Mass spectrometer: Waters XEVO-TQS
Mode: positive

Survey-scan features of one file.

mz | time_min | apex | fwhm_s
173.923 | 0.42 | 1.8e6 | 12
219.304 | 0.42 | 1.7e6 | 16
142.494 | 0.42 | 1.7e6 | 12
163.041 | 0.42 | 1.4e6 | 18
161.697 | 0.46 | 2.2e6 | 14
69.013 | 0.46 | 1.8e6 | 55
116.891 | 0.49 | 2.9e6 | 18
280.432 | 0.49 | 2.0e6 | 16
141.086 | 0.49 | 1.9e6 | 18
126.876 | 0.49 | 1.7e6 | 24
127.260 | 0.49 | 1.7e6 | 10
69.141 | 0.49 | 1.6e6 | 41
85.847 | 0.49 | 1.4e6 | 37
147.807 | 0.53 | 2.2e6 | 12
179.043 | 0.53 | 2.0e6 | 16
115.931 | 0.53 | 1.6e6 | 10
158.112 | 0.56 | 2.3e6 | 35
234.922 | 0.56 | 2.3e6 | 20
157.728 | 0.56 | 2.2e6 | 18
86.103 | 0.56 | 2.1e6 | 33
147.615 | 0.56 | 2.0e6 | 33
199.014 | 0.56 | 2.0e6 | 31
178.467 | 0.56 | 1.9e6 | 18
158.048 | 0.56 | 1.9e6 | 16
73.494 | 0.56 | 1.7e6 | 27
174.179 | 0.59 | 1.7e6 | 16
181.475 | 0.59 | 1.2e6 | 14
162.657 | 0.59 | 1.1e6 | 18
149.279 | 0.63 | 3.4e6 | 18
116.955 | 0.63 | 2.7e6 | 12
219.112 | 0.63 | 2.4e6 | 27
68.821 | 0.63 | 2.4e6 | 14
143.135 | 0.63 | 1.9e6 | 31
158.689 | 0.63 | 1.9e6 | 29
175.075 | 0.63 | 1.9e6 | 16
248.876 | 0.63 | 1.8e6 | 22
159.073 | 0.63 | 1.8e6 | 20
143.263 | 0.63 | 1.8e6 | 14
133.661 | 0.63 | 1.6e6 | 14
132.765 | 0.63 | 1.6e6 | 18
